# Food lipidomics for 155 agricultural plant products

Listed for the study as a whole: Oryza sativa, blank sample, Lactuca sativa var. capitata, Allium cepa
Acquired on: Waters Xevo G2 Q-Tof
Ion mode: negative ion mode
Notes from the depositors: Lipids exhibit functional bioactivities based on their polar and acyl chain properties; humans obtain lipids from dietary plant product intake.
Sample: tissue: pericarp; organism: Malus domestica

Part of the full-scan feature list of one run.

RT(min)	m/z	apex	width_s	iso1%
6.23	558.464	1.2e2	1	-
6.24	101.935	2.1e2	1	-
6.24	147.031	3.9e2	4	-
6.25	944.737	4.8e2	2	-
6.25	1093.768	2.4e2	2	-
6.25	853.731	3.5e2	5	-
6.25	146.878	1.5e2	1	-
6.25	219.844	2.4e2	2	-
6.25	159.977	2.3e2	2	-
6.25	182.839	1.6e2	1	-
6.25	933.730	1.0e2	1	-
6.26	885.684	4.6e2	5	-
6.26	1059.715	1.9e2	3	-
6.26	144.920	3.7e2	3	-
6.27	1031.751	5.2e2	3	-
6.27	569.460	2.4e2	3	-
6.28	136.054	2.2e2	3	-
6.28	134.897	1.6e2	7	-
6.28	299.205	4.0e2	3	-
6.28	121.039	1.8e2	3	-
6.28	875.678	1.0e2	4	-
6.29	840.653	2.9e2	4	-
6.29	565.525	2.4e2	7	-
6.29	587.429	2.3e2	5	-
6.29	107.025	2.1e2	4	-
6.29	597.355	2.0e2	4	-
6.29	318.715	1.7e2	5	-
6.30	639.389	5.3e2	5	-
6.30	489.426	5.1e2	6	-
6.30	488.438	4.1e2	4	-
6.30	613.302	3.8e2	7	-
6.30	670.448	1.9e2	5	-
6.31	596.360	3.0e2	4	-
6.31	669.446	2.6e2	5	-
6.31	869.562	2.3e2	5	-
6.33	629.338	4.4e2	5	-
6.33	623.328	3.6e2	3	-
6.33	671.467	3.5e2	9	-
6.33	993.901	1.3e2	5	-
6.33	601.493	1.0e2	5	-
6.34	487.428	6.0e2	5	-
6.34	627.335	2.6e2	5	-
6.34	693.461	2.4e2	8	-
6.34	135.056	1.1e2	5	-
6.35	320.718	4.9e2	6	-
6.35	147.027	4.6e2	5	-
6.35	691.434	2.4e2	3	-
6.35	489.436	2.2e2	5	-
6.35	535.422	2.0e2	3	-
6.36	322.716	5.7e2	7	-
6.36	485.284	1.8e2	5	-
6.37	144.883	2.8e2	5	-
6.37	134.890	1.9e2	4	-
6.38	180.859	2.2e2	3	-
6.39	1055.765	3.7e2	4	-
6.39	1057.804	1.3e2	5	-
6.40	299.204	3.8e2	5	-
6.42	873.684	1.5e2	2	-
6.43	144.879	1.8e2	3	-
6.43	160.842	1.7e2	5	-
6.43	911.695	1.0e2	4	-
6.43	147.028	2.8e2	2	-
6.43	142.885	2.6e2	3	-
6.44	694.581	3.9e2	2	-
6.44	766.630	1.4e2	3	-
6.44	134.037	2.1e2	3	-
6.44	187.939	1.6e2	5	-
6.44	693.447	1.2e2	2	-
6.45	162.846	1.7e2	2	-
6.45	320.713	3.4e2	5	-
6.45	146.878	2.8e2	2	-
6.46	721.606	1.1e2	2	-
6.46	485.278	2.0e2	3	-
6.46	200.863	2.2e2	2	-
6.46	123.056	1.9e2	6	-
6.47	101.932	4.6e2	2	-
6.47	121.042	3.6e2	2	-
6.47	115.004	3.5e2	2	-
6.47	199.805	2.2e2	2	-
6.47	593.545	2.5e2	1	-
6.47	199.812	1.3e2	2	-
6.47	961.775	1.3e2	3	-
6.47	1043.782	1.2e2	3	-
6.48	452.455	4.8e2	2	-
6.48	219.849	1.9e2	3	-
6.48	1032.777	1.5e2	2	-
6.48	903.725	1.4e2	2	-
6.48	693.583	1.5e2	2	-
6.48	224.910	1.5e2	2	-
6.48	221.841	1.2e2	2	-
6.48	693.456	1.0e2	2	-
6.49	197.810	5.7e2	11	-
6.49	581.540	1.8e2	2	-
6.49	199.800	3.2e2	3	-
6.49	159.977	1.9e2	2	-
6.50	299.198	4.9e2	2	-
6.50	1011.761	1.7e2	5	-
6.50	423.410	1.6e2	2	-
6.50	147.056	1.3e2	3	-
6.50	669.469	3.3e2	3	-
6.50	719.603	2.8e2	2	-
6.50	286.753	1.8e2	5	-
6.50	697.480	1.3e2	2	-
6.51	159.973	2.0e2	3	-
6.51	795.670	1.7e2	2	-
6.51	580.542	5.5e2	3	-
6.51	130.042	2.9e2	1	-
6.51	146.966	1.6e2	3	-
6.51	146.878	1.0e2	2	-
6.51	671.471	3.7e2	2	-
6.51	115.005	3.6e2	2	-
6.51	691.431	2.9e2	3	-
6.51	1035.806	1.3e2	3	-
6.51	463.453	1.1e2	2	-
6.52	585.479	4.9e2	2	-
6.52	463.089	1.1e2	1	-
6.53	219.848	4.2e2	2	-
6.53	157.057	2.2e2	1	-
6.53	199.804	2.1e2	3	-
6.53	452.461	1.8e2	3	-
6.54	106.040	3.3e2	4	-
6.54	102.934	1.8e2	3	-
6.54	695.470	5.4e2	4	37
6.54	320.722	4.1e2	2	-
6.54	197.807	4.0e2	1	-
6.54	142.883	3.1e2	2	-
6.54	322.718	2.7e2	6	-
6.54	101.934	2.7e2	2	-
6.54	669.459	2.4e2	1	-
6.54	527.485	1.8e2	3	-
6.55	1032.789	3.6e2	3	-
6.55	136.888	3.5e2	1	-
6.55	764.614	2.8e2	4	-
6.55	200.857	1.2e2	2	-
6.55	123.056	1.0e2	1	-
6.55	720.604	2.4e2	3	-
6.56	147.028	4.2e2	2	-
6.56	134.895	2.0e2	3	-
6.56	318.722	1.8e2	2	-
6.56	835.765	3.4e2	3	-
6.56	138.020	1.0e2	2	-
6.57	669.450	3.4e2	1	-
6.57	559.466	1.6e2	2	-
6.57	107.023	2.0e2	2	-
6.57	134.038	1.9e2	3	-
6.58	221.842	1.7e2	4	-
6.58	144.924	1.4e2	2	-
6.58	1031.786	4.1e2	2	-
6.58	137.007	2.5e2	3	-
6.58	545.488	1.6e2	2	-
6.58	766.610	1.3e2	2	-
6.59	187.940	2.0e2	4	-
6.59	1035.817	1.2e2	3	-
6.59	180.838	6.0e2	3	-
6.59	115.003	4.3e2	3	-
6.59	137.037	3.6e2	1	-
6.59	693.580	3.4e2	2	-
6.59	697.479	2.2e2	5	-
6.59	545.506	2.8e2	1	-
6.59	221.847	2.1e2	3	-
6.60	121.042	2.3e2	3	-
6.60	142.884	3.5e2	1	-
6.60	939.746	2.7e2	3	62
6.60	231.933	2.7e2	2	-
6.60	1033.819	2.1e2	3	-
6.61	854.664	1.7e2	2	-
6.61	693.587	1.4e2	3	-
6.62	451.453	4.9e2	6	-
6.62	695.470	5.0e2	2	-
6.62	961.761	1.3e2	3	-
6.62	162.840	1.3e2	3	-
6.63	719.611	2.1e2	2	-
6.63	109.043	5.0e2	4	-
6.63	219.846	3.4e2	4	-
6.63	671.453	1.8e2	2	-
6.63	134.038	1.1e2	6	-
6.64	322.719	2.2e2	3	-
6.64	720.602	1.6e2	2	-
6.64	147.027	1.6e2	3	-
6.64	696.482	1.4e2	3	-
6.64	116.932	1.9e2	2	-
6.64	324.719	1.4e2	2	-
6.65	1057.799	4.1e2	3	-
6.65	187.942	1.3e2	1	-
6.65	139.054	1.4e2	2	-
6.66	669.448	2.6e2	2	-
6.66	721.601	1.2e2	2	-
6.66	144.879	4.1e2	3	-
6.67	299.203	5.1e2	5	-
6.67	123.057	3.7e2	1	-
6.67	889.710	3.0e2	2	-
6.68	299.197	4.0e2	2	-
6.68	147.031	3.9e2	3	-
6.68	136.052	3.3e2	2	-
6.68	697.493	1.8e2	4	-
6.68	485.289	1.6e2	4	-
6.69	322.715	3.0e2	2	-
6.70	199.803	3.0e2	2	-
6.70	147.026	2.7e2	2	-
6.70	231.932	1.4e2	4	-
